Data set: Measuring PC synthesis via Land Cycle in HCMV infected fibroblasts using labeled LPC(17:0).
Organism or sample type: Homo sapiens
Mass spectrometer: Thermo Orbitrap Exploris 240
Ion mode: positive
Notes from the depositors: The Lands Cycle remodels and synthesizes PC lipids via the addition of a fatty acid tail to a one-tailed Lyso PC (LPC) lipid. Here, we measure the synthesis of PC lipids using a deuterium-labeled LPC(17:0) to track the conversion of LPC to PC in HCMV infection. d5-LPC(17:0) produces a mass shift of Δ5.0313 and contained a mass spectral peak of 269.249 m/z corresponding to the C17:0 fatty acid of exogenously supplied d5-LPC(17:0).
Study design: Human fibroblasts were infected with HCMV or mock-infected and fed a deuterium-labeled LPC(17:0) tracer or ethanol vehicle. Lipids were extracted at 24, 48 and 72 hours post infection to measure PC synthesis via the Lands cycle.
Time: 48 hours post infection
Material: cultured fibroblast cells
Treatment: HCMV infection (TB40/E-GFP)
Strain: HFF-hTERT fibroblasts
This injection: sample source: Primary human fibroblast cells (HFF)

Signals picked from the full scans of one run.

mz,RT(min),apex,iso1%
454.3738,18.90,1.0e5,-
762.4567,18.94,6.5e4,-
412.1885,18.96,6.6e4,-
371.3155,19.07,5.9e4,-
512.2642,19.12,6.5e4,-
465.3767,19.12,5.4e4,-
398.3629,19.15,2.7e5,-
507.3655,19.16,9.7e4,-
349.2948,19.18,6.5e4,-
490.3891,19.18,6.4e4,-
372.3472,19.21,5.4e4,-
535.1525,19.23,6.3e4,-
572.4366,19.25,2.0e5,-
470.2229,19.56,5.9e4,-
542.4261,19.58,1.9e5,-
878.8166,19.60,5.5e4,-
904.8320,19.67,7.0e4,-
285.1539,19.67,5.4e4,-
282.2790,19.80,6.0e4,-
258.2701,19.90,8.6e4,-
573.4917,19.90,6.1e4,-
451.3610,19.92,8.8e4,-
335.2791,20.04,7.8e4,-
414.2695,20.06,2.5e5,-
558.4210,20.10,1.1e5,-
527.3196,20.10,8.9e4,-
420.3447,20.10,7.8e4,-
904.8319,20.15,6.7e4,-
878.8160,20.23,5.7e4,-
464.3734,20.26,1.1e5,-
495.2717,20.29,5.8e4,-
593.4659,20.29,5.4e4,-
209.1172,20.33,6.9e5,-
666.3116,20.36,5.2e4,-
474.0711,20.51,1.6e5,-
878.8150,20.51,5.9e4,-
572.4882,20.54,1.6e5,-
516.3318,20.54,1.0e5,-
988.9245,20.67,6.8e4,64
690.4992,20.67,5.5e4,-
602.4472,20.69,1.1e5,-
962.9088,20.71,5.3e4,-
490.3162,20.80,6.9e4,-
878.8160,20.81,6.6e4,-
277.1797,20.84,5.9e4,-
495.2717,20.85,5.3e4,-
212.2009,20.89,5.3e4,-
513.8425,20.93,1.0e5,-
535.3968,20.95,3.9e5,-
498.3999,20.96,1.4e5,-
700.6354,20.97,1.2e5,-
258.2701,20.97,8.1e4,-
528.4107,20.99,2.0e5,-
586.4524,20.99,1.7e5,-
484.3843,20.99,1.5e5,26
904.8310,20.99,7.7e4,-
963.9128,20.99,5.8e4,-
906.7586,21.00,5.6e4,76
258.2701,21.06,8.3e4,-
413.1931,21.10,5.3e4,-
357.3183,21.12,8.2e4,-
904.8315,21.17,7.0e4,-
447.3468,21.17,5.7e4,-
661.4923,21.21,6.9e4,-
209.1172,21.23,7.1e5,-
617.4661,21.23,7.3e4,-
363.1566,21.34,1.6e5,-
675.5527,21.43,1.2e5,-
401.1844,21.44,7.2e4,-
529.4140,21.47,5.8e4,-
470.3687,21.48,6.5e4,-
904.8309,21.51,5.4e4,-
904.8298,21.58,5.5e4,-
881.7559,21.63,8.4e4,-
646.4733,21.77,7.3e4,-
512.3371,21.78,5.8e4,-
274.2740,21.80,1.8e5,-
704.5150,21.80,1.0e5,-
878.8166,21.80,1.0e5,-
718.5305,21.80,8.5e4,-
302.3052,21.80,6.9e4,-
904.8323,21.80,6.6e4,-
760.5845,21.81,4.1e5,47
788.6159,21.81,2.7e5,-
306.2766,21.81,1.6e5,-
446.2901,21.81,9.3e4,-
748.5411,21.81,6.3e4,-
476.3067,21.81,6.2e4,-
663.4960,21.81,5.4e4,-
786.6002,21.82,2.2e5,-
435.3217,21.82,1.2e5,27
520.3329,21.82,1.2e5,-
551.3709,21.82,1.1e5,-
585.4837,21.82,1.1e5,-
613.5146,21.82,9.4e4,-
920.5563,21.82,8.1e4,61
310.0085,21.82,7.9e4,-
876.5303,21.82,6.1e4,-
445.2697,21.82,5.9e4,-
564.3589,21.84,1.4e5,-
